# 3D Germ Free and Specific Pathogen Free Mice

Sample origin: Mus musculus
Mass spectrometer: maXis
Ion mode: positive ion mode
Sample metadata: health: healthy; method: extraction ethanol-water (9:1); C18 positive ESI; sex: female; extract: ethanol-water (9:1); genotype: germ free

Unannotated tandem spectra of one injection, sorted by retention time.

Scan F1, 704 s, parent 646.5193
175.103  50
184.895  55
204.104  50
217.111  104
226.950  47
227.249  56
232.134  999
233.138  234
234.809  53
262.257  76
300.989  56
313.106  55
371.164  51
373.241  55
511.405  59
514.277  48
557.116  51
630.481  130
631.487  62
632.515  67
635.132  54
646.517  127

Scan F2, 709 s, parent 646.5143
95.093  73
124.116  70
133.040  70
133.096  82
154.989  70
162.053  83
177.107  74
195.883  95
204.105  247
205.110  113
232.134  999
232.171  84
233.139  315
262.248  96
280.266  81
315.188  72
429.376  81
509.396  70
643.517  114
643.571  92
644.535  80
644.587  76

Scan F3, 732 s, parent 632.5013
73.045  142
161.124  151
164.077  137
167.033  149
185.146  133
223.082  133
230.054  133
232.135  999
233.138  216
254.281  149
295.014  133
311.153  137
331.157  133
351.172  126
354.046  119
378.273  124
379.116  124
389.168  128
429.261  149
508.110  119
616.475  230
617.476  142

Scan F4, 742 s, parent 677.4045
107.973  167
117.097  148
157.117  127
163.001  190
184.983  138
216.894  125
216.921  146
220.953  123
230.129  131
243.157  150
257.838  133
264.856  127
282.848  152
320.917  125
336.266  150
475.172  152
495.254  165
576.342  144
608.386  178
611.331  125
675.496  131
677.405  999

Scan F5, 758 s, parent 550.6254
137.123  148
140.083  140
158.974  130
161.021  140
162.994  196
168.891  138
208.996  138
223.202  170
242.860  146
249.064  183
255.950  146
298.344  146
342.241  132
360.159  140
385.116  175
390.185  193
417.180  130
431.268  151
485.358  148
495.293  132
548.717  164
550.629  999

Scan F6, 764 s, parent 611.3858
86.108  144
132.991  144
166.100  134
184.082  158
216.926  207
218.952  150
226.958  171
263.085  132
272.147  148
282.317  999
283.318  261
357.057  128
372.977  171
446.993  130
460.005  130
492.537  134
538.585  134
597.437  126
608.674  397
609.671  337
609.787  132
611.377  207

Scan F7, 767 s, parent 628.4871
131.037  113
139.115  127
191.034  120
195.107  129
219.021  159
286.991  127
330.935  147
354.090  118
356.725  129
358.153  113
359.154  113
374.989  150
403.137  165
424.043  129
427.110  118
467.004  113
535.602  134
560.498  999
560.584  161
561.506  485
562.627  159
616.458  122

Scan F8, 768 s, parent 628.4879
128.128  139
128.148  107
146.984  111
148.986  184
187.128  122
204.109  120
227.208  105
242.303  120
257.150  107
267.117  126
280.966  119
291.193  102
329.163  166
366.174  100
421.282  137
541.504  119
545.495  132
549.415  107
560.499  999
561.504  664
562.494  107
626.450  103

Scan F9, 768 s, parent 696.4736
90.987  213
115.967  163
226.983  122
285.076  172
286.023  120
301.223  144
330.141  120
340.941  120
353.116  134
370.956  134
371.013  189
427.174  149
525.376  120
560.497  999
561.510  182
564.371  122
566.989  149
607.395  141
612.995  127
663.460  125
692.464  137
693.343  134

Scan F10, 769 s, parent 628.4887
124.091  82
158.976  88
211.106  73
232.009  83
232.131  91
257.087  102
273.089  82
289.108  95
331.209  92
336.012  73
367.374  107
373.186  89
400.999  75
453.247  73
470.847  127
484.278  88
525.341  73
560.172  86
560.504  999
561.504  437
562.505  88
626.596  79

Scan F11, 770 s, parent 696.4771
87.056  127
134.024  108
135.006  112
158.970  140
197.085  102
216.924  205
226.954  184
233.180  99
309.166  121
406.671  131
463.033  118
560.440  123
560.501  999
561.506  152
562.502  144
611.531  112
626.979  114
635.369  119
636.984  116
641.517  102
693.157  114
693.466  159

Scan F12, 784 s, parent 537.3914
69.884  88
86.102  86
107.971  98
136.123  98
148.983  85
162.053  84
184.985  80
199.011  102
214.986  77
216.924  93
264.275  82
282.278  120
331.115  86
363.794  127
369.204  112
381.196  81
383.143  80
399.250  77
423.191  90
490.801  90
494.891  80
537.392  999

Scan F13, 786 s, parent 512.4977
110.073  240
120.086  252
141.169  259
143.019  999
163.074  200
205.048  200
215.129  207
240.846  248
240.976  218
245.113  200
283.258  211
291.273  215
295.143  211
312.992  252
341.964  229
345.158  248
377.016  300
387.239  233
415.826  222
422.329  211
465.312  207
512.498  311

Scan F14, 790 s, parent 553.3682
90.986  140
134.090  125
149.958  166
151.089  121
175.079  153
183.211  145
219.095  130
226.950  125
237.110  130
240.850  121
249.120  134
281.072  155
282.072  136
293.190  136
295.188  127
298.345  117
313.181  280
550.015  121
550.374  173
550.623  999
551.351  121
551.630  466

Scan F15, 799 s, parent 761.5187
55.982  60
86.108  57
98.990  52
124.044  110
130.978  60
184.076  676
185.080  107
205.109  55
206.898  45
247.117  999
248.116  173
248.239  49
249.131  55
249.158  51
255.975  49
379.035  61
389.140  51
537.394  170
538.396  129
546.720  47
577.526  51
758.550  49
